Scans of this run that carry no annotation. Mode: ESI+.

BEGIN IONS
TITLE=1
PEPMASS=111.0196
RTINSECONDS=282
79.0221 575
79.0840 230
79.0999 283
88.0059 628
88.0261 999
89.0054 521
91.0296 504
97.0123 460
97.0255 575
98.0119 628
99.0111 610
99.0250 451
100.0416 495
109.0171 521
END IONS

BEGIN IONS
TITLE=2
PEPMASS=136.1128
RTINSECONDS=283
120.0470 138
136.1115 999
END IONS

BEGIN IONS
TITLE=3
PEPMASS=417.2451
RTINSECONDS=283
95.0842 390
101.0974 440
109.1023 465
125.0971 352
179.0614 358
186.1232 371
187.0992 339
201.0458 358
217.0771 402
227.1310 936
229.1462 339
231.1350 434
245.1489 999
259.0471 540
309.1766 390
348.2298 358
369.2044 371
372.1357 346
389.1534 364
399.2381 792
415.2503 691
415.4320 364
END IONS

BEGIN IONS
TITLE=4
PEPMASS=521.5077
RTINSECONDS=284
131.0882 229
144.0710 233
190.1167 207
251.0977 229
314.0600 207
314.1870 218
332.8860 218
335.1862 204
346.1013 204
351.2073 211
367.1194 207
373.1115 200
401.0766 229
451.2994 233
457.7190 226
467.0311 240
475.1737 211
494.1798 240
502.7867 204
507.5148 244
519.2366 311
519.3279 999
END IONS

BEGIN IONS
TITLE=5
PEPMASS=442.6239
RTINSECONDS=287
193.0891 511
267.1039 527
281.0390 582
320.0345 841
328.1856 519
330.0559 511
368.0503 472
387.0595 527
387.0909 551
392.0600 503
402.0586 496
402.8480 535
404.7597 511
409.0964 511
416.0811 511
416.1176 527
421.1466 543
424.1088 991
431.1183 999
432.1266 598
440.1243 802
440.2455 496
END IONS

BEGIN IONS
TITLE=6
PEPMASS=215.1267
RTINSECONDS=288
105.0547 999
106.0604 199
124.0706 189
146.9928 367
151.1113 146
156.8829 142
160.0043 152
170.0561 172
173.1062 66
174.9704 205
176.0963 162
193.0975 195
197.1155 159
203.1649 126
215.1285 165
END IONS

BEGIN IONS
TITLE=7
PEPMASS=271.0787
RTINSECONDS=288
166.0827 716
169.0480 878
191.0536 891
199.0752 675
213.0145 837
213.0611 688
215.1285 810
224.0279 999
224.0583 823
227.1013 959
233.1241 823
233.9697 864
242.0359 891
242.9805 729
243.0581 904
245.0796 891
249.1085 783
250.1244 878
254.0392 688
259.1207 823
260.0720 864
261.0658 688
END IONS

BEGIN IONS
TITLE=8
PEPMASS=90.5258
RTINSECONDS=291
79.0179 773
88.0231 999
88.0447 309
89.0241 238
END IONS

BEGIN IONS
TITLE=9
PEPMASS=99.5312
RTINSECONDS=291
78.9991 400
82.0205 422
84.9115 108
88.0239 999
97.0070 268
97.0309 331
END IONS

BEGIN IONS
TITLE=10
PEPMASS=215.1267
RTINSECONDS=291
88.9472 205
105.0542 999
105.0781 231
106.0658 257
106.8831 166
118.9982 192
123.0755 257
161.0154 275
170.0639 222
174.1080 161
175.0389 144
193.0450 192
196.0848 284
198.1189 257
208.1080 188
209.0363 148
213.0511 253
END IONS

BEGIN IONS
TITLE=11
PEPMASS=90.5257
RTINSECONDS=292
79.0185 999
80.9891 227
82.0258 435
88.0054 319
88.0224 558
89.0015 349
END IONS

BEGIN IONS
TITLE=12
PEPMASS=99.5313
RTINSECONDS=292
78.9972 428
79.0131 699
80.9944 376
88.0060 999
88.0222 180
97.0131 488
97.0680 98
98.0135 338
END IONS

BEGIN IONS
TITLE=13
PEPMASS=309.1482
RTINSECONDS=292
84.0881 393
103.0558 340
107.0465 558
133.0642 563
135.0506 324
150.0463 340
153.0944 340
156.1507 345
163.0753 345
185.0954 537
186.1122 340
187.0854 409
200.0816 335
206.0629 372
223.0910 335
229.0885 484
259.1109 345
267.1559 383
291.1891 584
293.1963 335
298.1632 425
309.1526 999
END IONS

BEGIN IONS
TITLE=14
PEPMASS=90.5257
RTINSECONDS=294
79.0189 999
79.0609 126
79.1052 96
88.0237 353
89.0241 371
END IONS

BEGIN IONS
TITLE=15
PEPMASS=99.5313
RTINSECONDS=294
78.9990 789
79.0132 999
88.0017 670
88.0204 539
89.0015 762
97.0269 894
END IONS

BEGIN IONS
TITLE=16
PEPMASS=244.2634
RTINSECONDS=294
85.0637 106
99.0447 113
115.0348 85
141.9787 106
144.9921 119
146.8553 88
149.0995 59
165.0992 76
171.8515 31
174.0606 11
179.0000 88
193.0891 70
204.0253 65
210.0676 76
221.0920 97
222.0711 104
227.0382 95
227.2452 83
231.0683 101
239.9651 99
244.2647 999
END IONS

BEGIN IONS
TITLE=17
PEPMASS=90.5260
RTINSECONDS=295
79.0187 617
81.5202 460
88.0236 999
END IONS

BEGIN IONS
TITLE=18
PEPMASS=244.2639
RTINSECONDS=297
119.0850 298
135.0830 423
143.1074 291
156.0737 232
156.8853 119
161.9081 390
189.0972 318
197.0082 351
201.0965 324
205.1355 298
210.1110 271
220.1166 304
221.1542 278
225.1082 232
244.2623 999
END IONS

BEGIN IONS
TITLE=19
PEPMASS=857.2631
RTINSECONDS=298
266.1549 84
338.0473 94
395.0754 248
406.2184 77
410.0936 103
411.1164 74
418.1743 78
422.3400 74
423.2379 165
425.1203 999
426.1214 341
427.2366 76
440.1105 140
453.1861 138
455.1304 447
455.2667 78
456.1389 256
518.7717 84
612.4368 76
683.0868 89
694.7461 77
857.2576 143
END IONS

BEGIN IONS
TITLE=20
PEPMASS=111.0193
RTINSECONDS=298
79.0179 999
91.0067 396
92.9920 149
98.0058 528
99.0150 388
99.8545 157
100.0117 553
100.9573 132
111.0190 586
END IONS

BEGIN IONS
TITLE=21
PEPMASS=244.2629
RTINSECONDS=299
95.0841 120
110.1066 145
116.8456 129
133.1010 83
151.1160 114
155.0212 91
162.9327 60
172.1021 114
187.1073 50
197.1564 106
198.1664 135
198.1916 135
201.0767 120
205.0272 93
215.0350 89
219.0578 114
221.0743 135
222.0845 135
224.7469 108
225.1857 83
226.2542 143
244.2645 999
END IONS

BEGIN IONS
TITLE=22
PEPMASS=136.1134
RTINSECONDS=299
97.9918 351
136.1101 999
END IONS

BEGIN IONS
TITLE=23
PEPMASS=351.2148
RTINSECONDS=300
115.0369 670
119.0915 999
195.1243 670
231.1621 556
235.1400 569
239.0503 544
253.2435 544
261.1493 594
265.1721 657
285.1015 632
292.0559 594
304.1924 569
307.1780 632
309.0959 582
311.1603 708
312.2144 796
314.0669 632
326.6731 556
343.1823 809
344.2043 961
349.1104 556
349.1893 645
END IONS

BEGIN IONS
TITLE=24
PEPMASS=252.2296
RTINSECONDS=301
137.0937 289
167.0152 230
179.0694 139
192.1060 347
192.1501 251
195.1384 198
199.0753 315
211.0497 203
211.9875 256
213.1220 315
228.1012 310
228.1523 214
232.1650 48
235.1738 267
239.7249 85
239.7526 75
252.2312 999
END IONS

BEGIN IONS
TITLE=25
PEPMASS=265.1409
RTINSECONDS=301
98.9874 960
121.0303 670
161.0836 999
174.0660 749
191.0702 749
212.1440 723
226.0977 815
237.0423 210
245.0636 434
249.1463 421
261.1109 329
END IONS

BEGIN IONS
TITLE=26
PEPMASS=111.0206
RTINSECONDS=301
88.0205 597
97.0250 707
98.0096 707
100.0158 914
100.0396 999
111.0170 731
END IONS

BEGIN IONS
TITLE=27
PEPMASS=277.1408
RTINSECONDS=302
98.9636 183
181.0859 208
183.9791 223
218.0357 274
218.1311 284
220.8763 188
225.1173 309
226.0469 284
230.9688 375
236.0139 249
237.0378 690
239.0260 279
241.0425 243
244.0522 279
246.0305 299
247.0648 304
250.2219 284
253.0886 375
257.1225 325
263.0732 320
264.1557 243
277.1418 999
END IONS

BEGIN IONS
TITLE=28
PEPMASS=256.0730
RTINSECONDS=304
83.0475 485
107.0869 630
111.1092 446
136.1260 495
170.0120 582
180.0080 514
184.9954 582
187.0693 475
200.0142 640
214.2552 456
218.0333 718
219.1846 553
221.1927 553
224.1388 553
226.0468 999
227.1313 659
233.0612 514
235.0577 601
237.0483 524
237.2476 737
238.0281 747
245.0662 679
END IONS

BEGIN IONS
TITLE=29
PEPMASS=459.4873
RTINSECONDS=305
230.2483 999
231.2513 150
459.4882 286
END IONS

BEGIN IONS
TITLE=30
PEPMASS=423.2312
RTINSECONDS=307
95.0512 820
108.1378 666
123.0376 654
125.0970 702
149.0802 761
170.1185 916
171.0803 678
185.1119 904
193.1557 654
229.1461 714
288.9185 678
293.2001 642
334.2055 606
359.8005 797
371.0501 654
395.6744 999
403.2440 737
403.2839 666
404.2589 785
410.0787 785
421.2267 630
421.2673 987
END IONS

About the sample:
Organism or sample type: Homo sapiens
Mass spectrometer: maXis
Sample: material: hand skin swab; time: 4 months after first collection (Time2); method: maXis Impact, ESI positive; extract: ethanol-water (1:1)
Study: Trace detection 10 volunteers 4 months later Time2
